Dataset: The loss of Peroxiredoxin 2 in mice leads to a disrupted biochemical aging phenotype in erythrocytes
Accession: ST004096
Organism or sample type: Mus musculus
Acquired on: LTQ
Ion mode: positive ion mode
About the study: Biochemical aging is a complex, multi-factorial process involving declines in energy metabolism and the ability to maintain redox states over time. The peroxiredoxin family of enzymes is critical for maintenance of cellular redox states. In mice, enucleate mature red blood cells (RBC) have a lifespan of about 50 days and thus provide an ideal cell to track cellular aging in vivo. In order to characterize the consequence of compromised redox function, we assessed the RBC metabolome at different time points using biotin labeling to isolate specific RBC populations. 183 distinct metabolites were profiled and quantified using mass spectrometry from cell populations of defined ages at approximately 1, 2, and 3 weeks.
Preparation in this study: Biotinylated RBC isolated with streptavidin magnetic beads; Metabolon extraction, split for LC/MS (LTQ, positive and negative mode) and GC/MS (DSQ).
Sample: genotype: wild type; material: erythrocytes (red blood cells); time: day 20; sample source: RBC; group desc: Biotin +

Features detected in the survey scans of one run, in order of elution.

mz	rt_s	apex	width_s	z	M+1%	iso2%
410.9	342	6.6e4	3	-	-	-
830.2	342	4.2e4	8	-	-	-
854.3	342	4.1e4	3	1	65	-
363.2	342	3.3e4	4	-	-	-
773.5	342	3.1e4	2	-	-	-
802.5	342	3.0e4	6	1	74	-
676.5	342	2.5e4	2	-	-	-
503.9	342	2.1e4	2	-	-	-
380.2	342	1.8e4	6	-	-	-
750.5	342	1.8e4	4	-	-	-
665.2	342	1.8e4	5	-	-	-
370.3	342	1.6e4	4	-	-	-
517.4	342	1.6e4	8	-	-	-
495.5	342	1.6e4	4	-	-	-
776.0	342	1.5e4	4	-	-	-
898.8	342	1.4e4	3	-	-	-
317.2	342	1.4e4	13	-	-	-
366.2	342	1.4e4	6	-	-	-
281.2	342	1.3e4	3	-	-	-
882.5	342	1.3e4	2	-	-	-
593.4	342	1.3e4	3	-	-	-
515.3	342	1.3e4	4	-	-	-
296.2	342	1.3e4	4	-	-	-
698.4	342	1.2e4	3	-	-	-
465.3	342	1.2e4	6	-	-	-
692.0	342	1.2e4	2	-	-	-
427.9	342	7.4e4	1	-	-	-
827.4	342	6.1e4	2	-	-	-
431.3	342	5.6e4	2	-	-	-
809.0	342	4.9e4	2	-	-	-
425.4	342	4.5e4	3	-	-	-
819.7	342	4.1e4	2	1	79	-
824.0	342	4.1e4	2	-	-	-
429.1	342	4.0e4	3	-	-	-
798.5	342	4.0e4	7	-	-	-
408.6	342	3.9e4	4	-	-	-
838.5	342	3.6e4	4	-	-	-
362.1	342	3.5e4	5	-	-	-
836.5	342	3.3e4	12	-	-	-
339.3	342	3.1e4	5	-	-	-
829.6	342	3.0e4	4	-	-	-
754.6	342	2.9e4	6	-	-	-
842.7	342	2.9e4	5	-	-	-
490.1	342	2.8e4	3	-	-	-
852.5	342	2.7e4	2	-	-	-
491.4	342	2.3e4	4	-	-	-
685.7	342	2.2e4	6	-	-	-
892.5	342	2.1e4	4	-	-	-
848.4	342	1.9e4	5	-	-	-
424.1	342	1.9e4	4	-	-	-
467.5	342	1.9e4	4	-	-	-
622.5	342	1.8e4	2	-	-	-
295.0	342	1.8e4	4	-	-	-
505.2	342	1.7e4	4	-	-	-
514.3	342	1.5e4	4	-	-	-
874.4	342	1.4e4	8	-	-	-
303.3	342	1.2e4	4	-	-	-
346.2	342	5.8e4	4	1	37	-
435.4	342	5.1e4	7	-	-	-
482.2	342	4.8e4	3	1	37	-
501.3	342	3.7e4	7	-	-	-
512.1	342	2.8e4	2	-	-	-
856.4	342	2.8e4	4	1	55	-
862.4	342	2.4e4	3	-	-	-
925.4	342	2.4e4	2	-	-	-
507.4	342	1.7e4	6	-	-	-
373.5	342	1.6e4	4	-	-	-
681.6	342	1.3e4	4	-	-	-
580.2	342	1.2e4	7	-	-	-
832.3	343	9.2e4	6	1	68	-
337.1	343	3.9e4	5	-	-	-
859.6	343	2.3e4	6	1	75	-
306.5	343	2.2e4	3	-	-	-
351.3	343	2.0e4	8	-	-	-
358.2	343	1.9e4	8	-	-	-
890.4	343	1.8e4	4	-	-	-
915.2	343	1.5e4	4	-	-	-
511.3	343	1.4e4	5	-	-	-
904.0	343	1.3e4	3	-	-	-
592.5	343	1.2e4	2	-	-	-
766.5	343	4.4e4	4	-	-	-
492.2	343	4.0e4	5	1	46	-
319.6	343	1.8e4	3	-	-	-
677.5	343	1.8e4	2	-	-	-
340.5	343	1.7e4	10	-	-	-
926.1	343	1.4e4	2	-	-	-
865.8	343	1.3e4	4	-	-	-
448.2	343	1.3e4	6	-	-	-
707.6	343	1.2e4	3	-	-	-
772.5	343	4.3e4	6	-	-	-
310.3	343	4.2e4	2	-	-	-
663.4	343	2.4e4	5	-	-	-
672.5	343	2.0e4	3	1	50	-
628.4	343	1.8e4	3	-	-	-
546.4	344	5.5e4	3	-	-	-
802.0	344	4.0e4	4	-	-	-
589.5	344	3.2e4	2	-	-	-
814.3	344	3.1e4	5	-	-	-
664.3	344	3.0e4	6	-	-	-
406.5	344	2.2e4	3	-	-	-
902.6	344	2.0e4	4	-	-	-
729.4	344	1.9e4	2	-	-	-
584.4	344	1.8e4	2	-	-	-
730.6	344	1.5e4	3	-	-	-
436.6	344	1.3e4	6	-	-	-
587.4	344	1.2e4	4	-	-	-
384.1	344	6.3e4	2	-	-	-
553.3	344	5.6e4	2	1	27	-
421.3	344	2.3e4	7	-	-	-
416.2	344	1.9e4	3	-	-	-
779.4	344	1.6e4	6	-	-	-
540.4	344	1.5e4	3	-	-	-
314.3	344	1.3e4	4	-	-	-
793.7	345	7.4e4	3	-	-	-
399.0	345	6.3e4	2	1	36	-
501.6	345	4.4e4	3	-	-	-
368.2	345	3.4e4	4	-	-	-
295.3	345	1.9e4	12	-	-	-
227.3	345	1.7e4	3	-	-	-
843.4	345	1.6e4	5	-	-	-
775.2	345	1.4e4	5	-	-	-
304.0	345	1.3e4	6	-	-	-
545.3	345	1.3e4	3	-	-	-
221.2	345	1.2e4	8	-	-	-
452.2	345	3.3e4	2	-	-	-
496.2	345	2.7e4	6	-	-	-
367.3	345	2.5e4	7	-	-	-
841.4	345	2.1e4	2	-	-	-
862.9	345	1.9e4	3	-	-	-
408.1	346	5.1e4	2	-	-	-
565.6	346	2.5e4	2	-	-	-
240.1	346	2.3e4	6	-	-	-
938.2	346	1.2e4	3	-	-	-
826.4	346	5.0e4	4	-	-	-
850.3	346	3.0e4	8	-	-	-
188.1	346	2.1e4	3	-	-	-
272.1	346	1.4e4	21	-	-	-
265.2	346	1.3e4	6	-	-	-
635.6	346	1.3e4	4	-	-	-
718.3	346	6.8e4	7	1	52	-
344.0	346	6.3e4	3	-	-	-
818.5	346	5.2e4	5	-	-	-
841.8	346	4.1e4	3	-	-	-
817.5	346	3.7e4	7	-	-	-
780.5	346	2.9e4	4	-	-	-
844.9	346	2.7e4	5	1	41	-
345.2	346	2.5e4	11	-	-	-
320.2	346	2.4e4	2	-	-	-
364.2	346	2.2e4	3	-	-	-
529.5	346	2.1e4	4	-	-	-
424.1	346	2.0e4	3	-	-	-
257.2	346	1.6e4	10	-	-	-
276.2	346	1.2e4	4	-	-	-
360.3	347	8.2e4	11	-	-	-
439.3	347	7.5e4	3	-	-	-
482.1	347	7.3e4	2	-	-	-
839.3	347	6.1e4	5	-	-	-
386.1	347	3.8e4	4	-	-	-
209.1	347	3.7e4	14	-	-	-
842.5	347	3.7e4	4	-	-	-
349.3	347	2.5e4	4	-	-	-
104.2	347	2.3e4	2	-	-	-
828.5	347	2.0e4	5	-	-	-
365.9	347	1.9e4	3	-	-	-
253.2	347	1.6e4	4	-	-	-
153.1	347	1.6e4	16	-	-	-
250.7	347	1.5e4	3	-	-	-
445.3	347	4.5e4	3	1	39	-
678.4	347	4.4e4	2	1	43	-
168.1	347	4.1e4	14	-	-	-
754.3	347	3.3e4	9	-	-	-
393.2	347	3.1e4	4	-	-	-
481.4	347	3.0e4	4	-	-	-
664.0	347	2.8e4	9	-	-	-
569.3	347	2.1e4	2	-	-	-
821.5	347	1.9e4	8	-	-	-
799.5	347	1.9e4	7	-	-	-
567.9	347	1.8e4	2	-	-	-
542.5	347	1.7e4	3	-	-	-
523.7	347	1.6e4	4	-	-	-
566.7	347	1.3e4	2	-	-	-
275.3	347	1.2e4	10	-	-	-
467.2	347	8.2e4	2	1	34	-
836.1	347	3.3e4	8	-	-	-
636.3	347	2.1e4	4	-	-	-
328.3	347	1.8e4	6	-	-	-
540.3	347	1.7e4	3	-	-	-
131.2	347	1.6e4	12	-	-	-
887.1	347	1.6e4	2	1	69	-
479.0	347	1.4e4	9	-	-	-
566.0	347	1.4e4	4	-	-	-
877.3	347	1.2e4	4	-	-	-
532.2	348	3.2e4	4	-	-	-
800.5	348	2.7e4	6	-	-	-
637.0	348	1.4e4	2	-	-	-
868.5	348	6.8e4	6	1	80	-
343.2	348	3.6e4	4	-	-	-
533.3	348	2.4e4	9	1	50	-
918.3	348	2.1e4	2	-	-	-
512.4	348	2.0e4	3	-	-	-
681.4	348	1.8e4	2	-	-	-
287.2	348	1.4e4	9	-	-	-
348.2	348	1.4e4	9	-	-	-
892.2	348	1.3e4	3	-	-	-
504.3	348	1.2e4	4	-	-	-
250.1	348	1.2e4	3	-	-	-
203.1	349	5.3e4	26	-	-	-
202.1	349	5.2e4	15	-	-	-
200.1	349	4.6e4	10	-	-	-
663.0	349	4.4e4	7	-	-	-
410.4	349	4.4e4	5	-	-	-
763.5	349	3.7e4	11	-	-	-
425.6	349	3.0e4	6	-	-	-
230.2	349	2.5e4	7	-	-	-
853.4	349	2.5e4	8	-	-	-
211.2	349	2.3e4	15	-	-	-
232.1	349	2.2e4	13	-	-	-
215.2	349	2.0e4	8	-	-	-
191.1	349	1.9e4	8	-	-	-
236.2	349	1.8e4	6	-	-	-
331.4	349	1.7e4	8	-	-	-
858.4	349	1.7e4	4	-	-	-
366.1	349	1.6e4	2	-	-	-
220.1	349	1.6e4	11	-	-	-
214.2	349	1.4e4	11	-	-	-
862.3	349	1.4e4	3	-	-	-
304.2	349	1.3e4	4	-	-	-
291.3	349	1.2e4	10	-	-	-
164.1	349	3.7e4	8	-	-	-
585.2	349	3.7e4	4	-	-	-
673.2	349	2.9e4	3	-	-	-
498.3	349	2.2e4	11	-	-	-
157.1	349	2.2e4	7	-	-	-
843.0	349	2.0e4	4	-	-	-
332.3	349	2.0e4	3	-	-	-
586.6	349	1.9e4	6	-	-	-
244.1	349	1.9e4	6	-	-	-
303.4	349	1.8e4	3	-	-	-
235.1	349	1.8e4	10	-	-	-
254.1	349	1.6e4	7	-	-	-
231.2	349	1.5e4	7	-	-	-
242.0	349	1.5e4	4	-	-	-
219.2	349	1.3e4	13	-	-	-
234.1	349	4.9e4	9	-	-	-
195.0	349	4.5e4	15	-	-	-
369.4	349	3.6e4	7	-	-	-
103.2	349	3.6e4	8	-	-	-
183.1	349	2.8e4	9	-	-	-
680.5	349	2.8e4	5	-	-	-
872.4	349	2.6e4	7	-	-	-
866.7	349	2.5e4	3	-	-	-
300.1	349	2.3e4	8	-	-	-
733.7	349	2.2e4	3	-	-	-
904.7	349	2.1e4	5	-	-	-
901.3	349	1.9e4	6	-	-	-
880.5	349	1.9e4	5	-	-	-
227.2	349	1.7e4	8	-	-	-
856.3	349	1.5e4	12	-	-	-
260.1	349	1.4e4	8	-	-	-
118.3	349	1.3e4	5	-	-	-
686.6	349	1.3e4	6	-	-	-
838.6	350	4.6e4	6	-	-	-
538.2	350	3.1e4	4	-	-	-
124.1	350	2.4e4	16	-	-	-
326.3	350	2.0e4	6	-	-	-
899.9	350	1.9e4	9	-	-	-
213.1	350	1.9e4	14	-	-	-
228.1	350	1.9e4	7	-	-	-
689.5	350	1.8e4	4	-	-	-
314.2	350	1.7e4	3	-	-	-
255.2	350	1.5e4	12	-	-	-
502.6	350	1.5e4	4	-	-	-
735.3	350	1.5e4	2	-	-	-
642.4	350	1.3e4	5	-	-	-
596.8	350	1.3e4	4	-	-	-
578.4	350	1.3e4	2	-	-	-
267.2	350	1.3e4	10	-	-	-
412.1	350	7.9e4	8	-	-	-
375.3	350	6.8e4	3	1	41	-
672.1	350	3.5e4	5	-	-	-
668.4	350	1.7e4	6	-	-	-
294.3	350	1.5e4	2	-	-	-
612.0	350	1.3e4	3	-	-	-
604.3	351	4.5e4	3	1	54	-
606.4	351	2.7e4	3	-	-	-
224.1	351	2.6e4	10	-	-	-
374.3	351	2.4e4	3	-	-	-
403.3	351	2.4e4	5	-	-	-
251.2	351	2.3e4	7	-	-	-
866.2	351	2.2e4	3	-	-	-
190.2	351	2.2e4	15	-	-	-
179.1	351	1.9e4	7	-	-	-
338.0	351	1.7e4	2	-	-	-
898.8	351	1.6e4	7	-	-	-
237.2	351	1.5e4	6	-	-	-
520.4	351	1.4e4	7	-	-	-
143.2	351	1.4e4	6	-	-	-
315.3	351	1.4e4	7	-	-	-
714.2	351	1.2e4	3	-	-	-
289.2	351	1.2e4	8	-	-	-
205.1	351	6.7e4	26	-	-	-
477.9	351	3.9e4	8	-	-	-
194.3	351	2.3e4	12	-	-	-
598.3	351	2.1e4	4	-	-	-
402.3	351	2.0e4	7	-	-	-
844.4	351	1.8e4	7	-	-	-
218.1	351	1.8e4	21	-	-	-
691.5	351	1.6e4	6	-	-	-
907.1	351	1.5e4	3	-	-	-
870.9	351	1.5e4	5	-	-	-
226.1	351	1.4e4	5	-	-	-
714.6	351	1.4e4	3	-	-	-
560.6	351	1.4e4	5	-	-	-
454.0	352	9.1e4	4	-	-	-
284.3	352	8.7e4	2	1	24	-
426.1	352	8.4e4	5	-	-	-
826.6	352	7.8e4	3	-	-	-
824.4	352	7.1e4	5	-	-	-
806.5	352	6.7e4	2	1	57	-
829.9	352	6.2e4	2	-	-	-
431.3	352	6.0e4	3	-	-	-
744.3	352	5.9e4	7	1	58	-
433.3	352	4.8e4	4	-	-	-
897.3	352	4.6e4	5	-	-	-
409.9	352	4.3e4	8	-	-	-
428.1	352	4.0e4	9	-	-	-
477.6	352	3.6e4	7	-	-	-
377.2	352	3.5e4	3	-	-	-
442.3	352	3.3e4	4	-	-	-
679.6	352	2.8e4	9	-	-	-
416.3	352	2.7e4	4	-	-	-
554.4	352	2.7e4	2	-	-	-
365.4	352	2.6e4	3	-	-	-
447.3	352	2.6e4	4	-	-	-
212.1	352	2.5e4	7	-	-	-
388.3	352	2.3e4	4	-	-	-
900.5	352	2.3e4	4	-	-	-
876.6	352	2.2e4	4	-	-	-
725.5	352	2.1e4	5	1	40	-
672.4	352	2.1e4	6	-	-	-
358.2	352	2.1e4	2	-	-	-
380.2	352	2.0e4	4	-	-	-
902.4	352	2.0e4	4	-	-	-
346.3	352	1.8e4	5	-	-	-
269.2	352	1.7e4	3	-	-	-
321.2	352	1.7e4	2	-	-	-
668.0	352	1.7e4	6	-	-	-
539.2	352	1.6e4	6	-	-	-
889.5	352	1.6e4	7	-	-	-
751.3	352	1.6e4	5	-	-	-
381.5	352	1.5e4	6	-	-	-
400.4	352	1.4e4	8	-	-	-
290.1	352	1.4e4	5	-	-	-
717.3	352	1.4e4	4	-	-	-
386.3	352	1.3e4	7	-	-	-
649.3	352	1.3e4	6	-	-	-
162.1	352	1.3e4	8	-	-	-
438.3	352	1.3e4	2	-	-	-
863.7	352	1.2e4	4	-	-	-
790.5	352	7.9e4	4	1	46	-
623.7	352	6.3e4	2	-	-	-
204.2	352	6.2e4	15	-	-	-
180.1	352	5.6e4	8	-	-	-
850.6	352	4.6e4	6	1	84	-
510.3	352	4.3e4	3	-	-	-
373.1	352	3.4e4	3	-	-	-
876.2	352	2.8e4	5	-	-	-
756.6	352	2.8e4	3	-	-	-
677.4	352	2.6e4	4	-	-	-
680.2	352	2.5e4	2	-	-	-
239.2	352	2.5e4	7	-	-	-
379.2	352	2.4e4	4	-	-	-
268.1	352	2.3e4	8	-	-	-
858.7	352	2.1e4	3	-	-	-
885.3	352	1.8e4	5	-	-	-
515.5	352	1.6e4	5	-	-	-
610.1	352	1.5e4	5	-	-	-
878.3	352	1.5e4	4	-	-	-
339.2	352	1.4e4	9	-	-	-
888.1	352	1.4e4	6	-	-	-
888.6	352	1.4e4	4	-	-	-
517.5	352	1.4e4	8	-	-	-
446.3	352	1.4e4	6	-	-	-
912.4	352	1.3e4	4	-	-	-
277.2	352	1.3e4	5	-	-	-
736.5	352	1.2e4	2	-	-	-
557.5	352	4.7e4	2	-	-	-
436.1	352	3.9e4	4	1	41	-
466.2	352	3.1e4	3	-	-	-
675.4	352	3.0e4	3	1	53	-
382.2	352	2.7e4	2	-	-	-
849.7	352	2.7e4	7	-	-	-
860.8	352	2.4e4	2	-	-	-
626.2	352	2.2e4	5	-	-	-
603.6	352	1.9e4	4	-	-	-
471.4	352	1.6e4	3	-	-	-
710.5	352	1.4e4	3	-	-	-
514.1	352	1.3e4	3	-	-	-
690.5	352	1.3e4	7	-	-	-
145.2	352	1.3e4	9	-	-	-
